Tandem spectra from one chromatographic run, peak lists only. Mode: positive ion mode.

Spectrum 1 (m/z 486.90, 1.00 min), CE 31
244.00		100

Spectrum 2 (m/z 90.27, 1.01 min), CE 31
62.13		28
70.47		5
72.13		100
73.14		12

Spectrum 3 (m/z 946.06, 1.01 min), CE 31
271.03		4
289.22		4
324.37		5
325.06		79
485.91		21
486.79		100
504.66		4
648.00		4
648.82		43
666.66		12
810.62		6

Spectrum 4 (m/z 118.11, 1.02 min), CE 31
72.11		100

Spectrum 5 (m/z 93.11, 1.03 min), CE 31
57.14		12
75.13		100

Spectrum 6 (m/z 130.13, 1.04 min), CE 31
84.10		100
112.06		11

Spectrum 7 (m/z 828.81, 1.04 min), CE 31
308.46		12
323.99		13
324.96		6
342.84		30
486.44		7
487.06		16
505.43		100
520.01		23
649.06		70
661.96		6
763.19		9

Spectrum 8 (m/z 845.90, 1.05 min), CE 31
324.53		25
325.21		20
485.36		13
486.59		43
504.85		31
649.07		39
666.61		11
707.29		23
727.19		20
771.84		15
800.46		25
810.73		100
818.09		38
828.80		78

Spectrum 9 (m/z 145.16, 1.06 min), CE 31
85.12		100
86.10		6
99.09		7
103.17		5
127.06		64

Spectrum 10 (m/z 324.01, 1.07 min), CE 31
112.05		100

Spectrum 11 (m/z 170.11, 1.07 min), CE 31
124.09		100
153.05		21

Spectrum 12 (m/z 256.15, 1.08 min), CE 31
83.13		5
113.14		4
152.22		5
156.10		58
157.11		4
170.16		5
171.19		4
180.09		26
188.15		28
210.14		7
213.11		44
214.13		14
238.07		100
239.16		15

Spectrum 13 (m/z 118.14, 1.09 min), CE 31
72.09		100

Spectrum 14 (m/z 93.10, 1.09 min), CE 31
57.10		12
75.05		100

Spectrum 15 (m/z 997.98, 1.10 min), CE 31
324.96		67
485.85		10
486.66		100
647.93		5
648.74		55
666.83		9
810.29		5
810.94		9
828.89		9

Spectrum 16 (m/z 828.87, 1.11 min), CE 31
288.86		7
324.92		100
464.56		6
468.92		6
486.25		75
487.02		79
612.09		9
648.92		74
667.08		27
757.82		5
764.48		4
766.88		16
771.27		5
810.71		36

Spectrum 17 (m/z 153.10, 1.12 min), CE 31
107.07		33
136.04		100

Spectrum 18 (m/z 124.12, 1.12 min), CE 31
57.07		2
80.24		5
81.17		2
96.16		1
97.07		4
106.05		1
107.21		6
108.11		1
124.17		100

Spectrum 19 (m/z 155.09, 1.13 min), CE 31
107.10		10
108.11		31
109.10		29
136.17		8
137.10		100
138.06		94

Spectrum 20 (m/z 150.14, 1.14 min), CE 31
104.08		29
133.05		100

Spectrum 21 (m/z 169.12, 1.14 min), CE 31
126.14		7
141.00		100
142.03		8
150.97		7
151.99		28
153.08		4

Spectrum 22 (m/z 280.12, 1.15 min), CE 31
262.13		100

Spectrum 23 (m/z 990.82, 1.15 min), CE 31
313.28		28
330.99		13
419.47		27
436.10		13
486.31		38
580.47		10
581.40		24
602.35		100
648.65		35
663.57		20
667.51		24
854.14		52
905.20		8

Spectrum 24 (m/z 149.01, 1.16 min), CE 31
86.22		5
102.08		25
103.16		7
104.14		20
121.10		5
130.09		48
131.09		100
133.10		57

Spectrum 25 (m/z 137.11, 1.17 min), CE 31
64.16		3
65.15		13
81.00		12
90.13		7
91.11		7
93.16		7
95.27		19
100.11		12
101.15		5
107.76		3
108.38		5
118.51		10
119.13		51
137.00		100

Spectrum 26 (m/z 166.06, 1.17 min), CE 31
149.00		100

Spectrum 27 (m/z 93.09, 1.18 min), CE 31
57.14		11
75.05		100

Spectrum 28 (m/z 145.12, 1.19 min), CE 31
85.12		100
86.10		7
99.13		4
103.06		5
127.05		51

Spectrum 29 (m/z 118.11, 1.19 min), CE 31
72.12		100

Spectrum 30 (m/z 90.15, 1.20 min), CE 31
61.79		45
72.08		100
73.16		8

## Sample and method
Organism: Rattus norvegicus
Mass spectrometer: Thermo Q Exactive Orbitrap
Material: brain tissue
Method: positive mode, reversed phase C18-PFP
Sample: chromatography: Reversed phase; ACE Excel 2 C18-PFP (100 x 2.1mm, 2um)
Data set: Cocaine administration and withdrawal
